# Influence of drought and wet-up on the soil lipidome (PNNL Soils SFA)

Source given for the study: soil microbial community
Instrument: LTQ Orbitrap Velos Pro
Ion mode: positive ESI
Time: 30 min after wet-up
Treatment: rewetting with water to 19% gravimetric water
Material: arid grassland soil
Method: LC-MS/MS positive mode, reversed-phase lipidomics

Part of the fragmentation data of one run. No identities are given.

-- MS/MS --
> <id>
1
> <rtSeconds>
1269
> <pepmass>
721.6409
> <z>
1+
(184.080 29)
(185.023 2)
(352.345 9)
(366.427 4)
(380.389 100)
(381.373 8)
(398.363 5)
(411.417 2)
(439.473 22)
(566.635 3)
(662.711 5)
(702.758 3)
(703.713 6)

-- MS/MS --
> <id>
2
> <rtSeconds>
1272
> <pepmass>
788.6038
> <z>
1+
(184.001 100)
(184.991 23)
(186.018 11)
(564.546 4)
(663.696 2)
(770.737 8)

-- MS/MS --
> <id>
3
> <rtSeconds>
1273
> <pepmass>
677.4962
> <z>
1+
(151.005 100)
(536.546 5)
(633.531 2)
(658.672 9)
(659.661 16)

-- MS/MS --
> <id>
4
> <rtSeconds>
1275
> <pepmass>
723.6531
(381.451 100)
(382.439 6)
(393.470 3)
(398.447 6)
(399.488 6)
(411.469 3)
(663.829 7)

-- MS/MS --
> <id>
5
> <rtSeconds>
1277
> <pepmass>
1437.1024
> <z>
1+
(577.603 2)
(578.620 3)
(867.908 2)
(885.834 7)
(903.901 11)
(917.912 3)
(921.769 14)
(935.900 6)
(939.945 8)
(953.955 34)
(967.862 6)
(971.919 22)
(985.906 47)
(986.705 3)
(999.941 4)
(1003.886 26)
(1017.986 76)
(1019.001 2)
(1035.954 23)
(1049.911 28)
(1067.979 100)
(1068.904 2)
(1243.614 2)
(1419.049 10)
(1419.955 3)

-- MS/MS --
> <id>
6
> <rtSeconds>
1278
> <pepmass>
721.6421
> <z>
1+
(366.363 3)
(378.406 3)
(380.337 100)
(381.355 21)
(398.330 6)
(439.443 22)
(440.500 5)
(662.671 4)

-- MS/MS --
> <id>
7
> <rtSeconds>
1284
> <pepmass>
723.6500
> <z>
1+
(116.070 14)
(117.073 2)
(265.252 2)
(266.255 2)
(366.299 1)
(367.303 2)
(378.299 1)
(379.304 1)
(380.315 39)
(381.318 51)
(382.321 10)
(398.325 2)
(399.329 2)
(411.356 1)
(439.388 7)
(440.392 12)
(441.394 3)
(723.650 100)

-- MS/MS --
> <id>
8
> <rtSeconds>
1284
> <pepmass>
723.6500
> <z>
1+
(380.433 31)
(381.400 36)
(382.411 4)
(398.367 2)
(399.391 2)
(439.523 5)
(440.494 8)
(663.740 4)
(705.772 2)
(723.649 100)

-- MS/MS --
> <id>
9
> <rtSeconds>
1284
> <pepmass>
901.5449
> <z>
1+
(605.311 65)
(606.000 2)
(623.346 36)
(873.666 21)
(883.044 19)
(883.670 100)
(884.699 5)

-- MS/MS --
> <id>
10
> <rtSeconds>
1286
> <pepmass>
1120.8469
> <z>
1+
(143.070 2)
(1120.845 100)

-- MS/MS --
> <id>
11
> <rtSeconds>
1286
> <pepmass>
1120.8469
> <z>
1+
(1120.150 63)
(1120.924 100)

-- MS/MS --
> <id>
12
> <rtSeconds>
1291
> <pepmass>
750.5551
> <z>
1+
(92.874 8)
(136.103 9)
(167.094 7)
(184.073 100)
(185.076 20)
(204.774 9)
(236.147 10)
(261.009 8)
(270.901 8)
(365.206 8)
(470.386 9)
(486.380 33)
(488.391 13)
(495.264 25)
(498.377 58)
(500.394 30)
(500.694 10)
(551.330 31)
(552.313 19)
(607.388 38)
(615.861 8)
(626.648 8)

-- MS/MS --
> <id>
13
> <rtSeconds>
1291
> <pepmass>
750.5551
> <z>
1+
(184.082 9)
(185.051 2)
(349.362 4)
(410.429 2)
(466.513 2)
(468.300 7)
(470.396 3)
(480.509 4)
(482.384 5)
(486.435 11)
(488.436 9)
(498.326 21)
(499.284 4)
(500.446 19)
(512.372 3)
(514.452 3)
(565.539 3)
(607.443 10)
(609.604 3)
(663.433 100)
(714.786 3)
(718.673 3)
(731.796 8)
(732.817 25)

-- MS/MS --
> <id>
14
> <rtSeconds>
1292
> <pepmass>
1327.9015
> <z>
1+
(439.271 5)
(440.240 5)
(441.239 2)
(495.306 17)
(496.353 21)
(497.304 6)
(551.344 16)
(552.364 23)
(553.422 12)
(607.461 16)
(608.397 26)
(609.499 10)
(663.520 45)
(664.515 100)
(665.489 38)

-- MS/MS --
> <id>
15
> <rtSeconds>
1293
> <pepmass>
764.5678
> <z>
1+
(102.127 11)
(184.073 100)
(185.076 24)
(186.077 10)

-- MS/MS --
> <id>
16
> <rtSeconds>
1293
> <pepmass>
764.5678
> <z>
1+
(184.078 100)
(185.039 26)
(185.983 8)
(482.376 6)
(486.496 2)
(494.373 4)
(500.371 11)
(609.674 10)
(664.763 2)
(746.790 15)

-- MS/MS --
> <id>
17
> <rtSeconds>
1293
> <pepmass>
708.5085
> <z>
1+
(439.200 3)
(495.264 54)
(551.327 100)
(607.390 71)
(663.452 17)

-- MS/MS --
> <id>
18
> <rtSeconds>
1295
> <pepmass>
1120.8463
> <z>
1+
(1120.037 16)
(1120.946 100)

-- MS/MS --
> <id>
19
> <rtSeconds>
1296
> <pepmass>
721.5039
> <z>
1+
(99.900 9)
(116.070 23)
(130.007 8)
(136.930 7)
(181.981 7)
(184.073 84)
(185.078 9)
(199.245 9)
(200.141 8)
(365.360 9)
(380.315 100)
(421.868 9)
(439.180 15)
(439.387 31)
(495.237 21)
(519.163 9)
(547.389 9)
(551.312 39)
(552.307 15)
(566.529 12)
(607.373 21)
(646.873 9)
(685.811 8)

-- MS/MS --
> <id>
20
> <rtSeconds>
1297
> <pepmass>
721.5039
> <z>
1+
(184.124 8)
(322.213 5)
(334.356 2)
(337.382 3)
(366.242 6)
(380.376 100)
(381.452 13)
(411.257 2)
(439.502 24)
(440.499 5)
(464.568 3)
(472.376 2)
(486.363 4)
(565.901 8)
(566.690 33)
(580.719 10)
(596.717 3)
(647.651 3)
(661.535 3)
(662.639 6)
(670.906 3)
(685.568 4)
(702.759 6)
(703.791 16)

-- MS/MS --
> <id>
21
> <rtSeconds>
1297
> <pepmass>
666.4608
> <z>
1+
(260.237 3)
(261.219 4)
(278.247 4)
(296.258 3)
(439.183 3)
(440.203 6)
(441.208 13)
(442.211 10)
(495.253 4)
(496.268 28)
(497.271 97)
(498.273 100)
(552.332 9)
(553.334 55)
(554.336 87)
(609.394 6)
(610.399 27)
(648.588 7)
(666.453 3)

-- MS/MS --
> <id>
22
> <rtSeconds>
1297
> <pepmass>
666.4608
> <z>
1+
(553.362 7)
(554.369 11)
(608.783 6)
(609.484 28)
(610.421 100)
(611.211 3)
(648.630 13)

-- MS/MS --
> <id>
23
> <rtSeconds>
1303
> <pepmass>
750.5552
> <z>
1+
(184.013 8)
(423.357 4)
(454.505 4)
(468.472 3)
(470.483 4)
(480.409 3)
(482.503 3)
(484.363 3)
(486.429 7)
(488.454 3)
(496.478 4)
(498.338 17)
(500.516 9)
(580.628 3)
(581.607 6)
(607.378 7)
(609.536 12)
(625.481 7)
(626.252 3)
(663.431 100)
(664.378 3)
(679.907 2)
(708.286 2)
(714.744 6)
(731.702 8)
(732.716 81)
(733.705 7)

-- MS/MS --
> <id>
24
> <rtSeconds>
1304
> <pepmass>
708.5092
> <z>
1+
(115.086 4)
(116.070 3)
(130.086 3)
(366.299 28)
(367.301 4)
(380.314 4)
(394.330 4)
(425.371 4)
(439.202 4)
(495.264 69)
(551.327 100)
(607.389 54)
(663.450 11)

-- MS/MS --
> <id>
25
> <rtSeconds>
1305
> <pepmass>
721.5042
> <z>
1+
(100.894 5)
(106.129 4)
(109.042 5)
(116.070 17)
(160.800 5)
(184.073 59)
(253.181 4)
(380.315 100)
(439.388 22)
(467.787 4)
(473.334 5)
(479.202 4)
(535.279 4)
(566.523 19)
(568.643 4)
(570.129 5)
(594.947 5)
(657.359 5)
(661.285 4)
(687.788 5)

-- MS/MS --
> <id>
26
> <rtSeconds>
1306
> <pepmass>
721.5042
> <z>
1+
(184.101 10)
(185.177 2)
(345.349 3)
(352.411 5)
(366.374 7)
(378.380 4)
(380.313 100)
(381.216 8)
(398.354 5)
(399.351 3)
(422.332 3)
(427.657 4)
(437.471 3)
(438.172 3)
(439.492 23)
(449.949 3)
(485.421 2)
(494.436 3)
(551.663 3)
(552.635 5)
(565.611 32)
(566.646 66)
(569.556 5)
(579.848 4)
(580.684 19)
(581.580 5)
(653.379 7)
(662.665 5)
(665.533 2)
(675.665 3)
(685.792 4)
(688.937 6)
(691.946 4)
(702.752 19)
(703.670 53)
(704.849 6)

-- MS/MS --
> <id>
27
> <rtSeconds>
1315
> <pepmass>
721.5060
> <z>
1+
(184.054 4)
(380.267 16)
(439.366 6)
(566.650 3)
(579.559 19)
(580.546 100)
(581.448 3)
(702.623 5)
(703.606 9)

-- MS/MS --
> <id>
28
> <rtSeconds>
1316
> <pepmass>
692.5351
(164.092 19)
(165.097 6)
(692.535 100)

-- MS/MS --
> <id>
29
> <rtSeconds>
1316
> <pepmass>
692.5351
(164.048 100)
(165.019 32)
(674.665 3)

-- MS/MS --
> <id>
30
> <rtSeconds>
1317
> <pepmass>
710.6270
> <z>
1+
(366.298 3)
(486.432 19)
(488.444 100)
(489.415 11)
(665.499 4)
(674.634 2)
(691.690 4)
(692.674 24)

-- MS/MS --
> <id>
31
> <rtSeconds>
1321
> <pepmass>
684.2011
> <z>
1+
(147.065 13)
(149.044 16)
(207.032 13)
(221.084 40)
(223.063 5)
(225.042 14)
(239.094 7)
(266.998 12)
(281.050 18)
(285.009 9)
(295.102 3)
(299.061 6)
(324.986 2)
(341.017 100)
(355.069 51)
(359.027 39)
(400.984 14)
(415.035 3)
(418.995 2)
(429.087 32)
(475.002 5)
(665.589 6)
(666.591 4)

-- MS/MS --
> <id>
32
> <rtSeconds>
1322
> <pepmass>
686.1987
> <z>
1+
(147.065 21)
(149.044 29)
(207.032 20)
(208.032 5)
(209.028 6)
(221.084 56)
(222.084 15)
(223.079 19)
(225.043 21)
(227.039 6)
(239.094 8)
(266.998 13)
(267.998 5)
(268.996 8)
(281.050 19)
(282.051 7)
(283.048 12)
(285.009 9)
(287.006 6)
(299.061 7)
(341.017 89)
(342.017 49)
(343.014 100)
(355.069 48)
(356.070 26)
(357.067 51)
(359.027 37)
(360.028 19)
(361.025 40)
(400.983 9)
(401.984 7)
(402.982 18)
(429.088 20)
(430.088 16)
(431.086 42)
(477.001 8)

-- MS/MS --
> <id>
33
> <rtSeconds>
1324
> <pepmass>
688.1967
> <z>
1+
(147.065 19)
(149.045 25)
(149.062 8)
(151.041 9)
(207.032 11)
(208.032 8)
(209.028 9)
(221.084 34)
(222.084 17)
(223.080 29)
(225.043 14)
(227.039 11)
(267.000 7)
(268.995 11)
(281.050 10)
(282.049 8)
(283.048 15)
(341.017 26)
(342.017 37)
(343.014 100)
(344.015 39)
(345.012 36)
(355.068 15)
(356.069 19)
(357.067 45)
(358.067 20)
(359.063 23)
(360.028 16)
(361.025 37)
(362.026 15)
(363.022 16)
(402.981 12)
(404.979 8)
(431.086 26)
(432.085 13)
(433.084 24)

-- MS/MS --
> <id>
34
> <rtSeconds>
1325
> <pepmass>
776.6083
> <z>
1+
(184.015 100)
(185.002 12)
(186.122 3)
(688.728 5)
(689.766 2)
(741.034 3)
(757.754 4)
(758.738 20)

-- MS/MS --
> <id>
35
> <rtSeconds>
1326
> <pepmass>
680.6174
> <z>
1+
(93.069 2)
(95.085 5)
(97.100 5)
(105.070 2)
(107.085 4)
(109.100 3)
(111.116 3)
(115.086 3)
(121.100 5)
(123.116 3)
(131.085 3)
(133.100 2)
(135.117 5)
(145.102 3)
(149.096 2)
(159.117 3)
(217.194 2)
(219.211 3)
(243.210 13)
(260.236 34)
(261.220 40)
(262.252 2)
(278.247 57)
(279.231 7)
(280.262 3)
(296.257 27)
(298.273 2)
(314.268 10)
(366.372 3)
(384.382 13)
(468.402 9)
(552.311 3)
(626.588 12)
(644.597 14)
(662.606 100)
(680.611 53)

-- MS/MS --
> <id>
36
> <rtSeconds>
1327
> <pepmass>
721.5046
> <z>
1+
(184.016 5)
(380.344 64)
(381.402 2)
(398.351 3)
(405.411 2)
(406.465 4)
(409.425 5)
(411.394 2)
(424.422 2)
(425.397 3)
(437.500 3)
(439.409 14)
(451.440 2)
(455.332 2)
(457.434 2)
(565.660 3)
(566.549 5)
(579.672 42)
(580.629 100)
(581.352 5)
(597.515 2)
(637.758 2)
(653.286 7)
(661.026 3)
(661.809 4)
(662.718 3)
(663.585 4)
(665.536 8)
(675.738 3)
(684.547 3)
(685.705 7)
(688.551 3)
(693.730 3)
(702.766 58)
(703.715 68)
(704.699 4)

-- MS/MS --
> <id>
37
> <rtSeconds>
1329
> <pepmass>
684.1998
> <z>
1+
(147.065 13)
(149.045 15)
(207.032 12)
(221.084 41)
(223.063 5)
(225.042 15)
(239.094 6)
(266.998 13)
(281.050 17)
(285.009 9)
(295.102 3)
(299.061 7)
(341.017 100)
(355.069 56)
(359.028 40)
(400.984 13)
(415.036 2)
(418.993 2)
(429.087 33)
(475.003 6)
(665.587 2)

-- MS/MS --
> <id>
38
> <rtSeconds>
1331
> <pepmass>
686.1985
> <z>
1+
(147.065 22)
(149.044 25)
(207.032 17)
(208.032 5)
(221.084 51)
(222.084 14)
(223.079 18)
(225.042 19)
(226.042 5)
(227.039 5)
(239.094 8)
(266.999 11)
(268.996 7)
(281.051 19)
(282.050 8)
(283.048 14)
(285.008 8)
(287.006 6)
(299.062 7)
(301.058 5)
(341.017 85)
(342.017 48)
(343.015 100)
(355.069 41)
(356.070 24)
(357.067 49)
(359.028 32)
(360.028 17)
(361.025 38)
(400.981 7)
(402.983 15)
(429.087 17)
(430.089 12)
(431.085 41)
(477.001 8)
(667.610 6)

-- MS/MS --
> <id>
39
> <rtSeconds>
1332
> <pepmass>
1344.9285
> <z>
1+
(618.438 12)
(724.962 17)
(754.591 10)
(778.687 16)
(858.758 14)
(870.324 10)
(904.763 15)
(907.315 13)
(913.845 26)
(916.036 11)
(921.055 12)
(948.939 18)
(974.537 12)
(981.379 10)
(1006.834 14)
(1012.767 15)
(1030.665 13)
(1036.850 12)
(1045.882 10)
(1078.941 16)
(1115.424 17)
(1124.899 12)
(1146.023 11)
(1147.073 10)
(1253.659 22)
(1265.232 9)
(1275.978 21)
(1291.299 12)
(1295.297 10)
(1302.309 15)
(1303.280 12)
(1308.981 56)
(1309.883 12)
(1310.596 12)
(1326.966 100)
(1327.842 35)

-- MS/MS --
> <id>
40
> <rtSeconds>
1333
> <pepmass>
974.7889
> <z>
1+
(111.044 1)
(115.075 1)
(143.070 4)
(974.788 100)
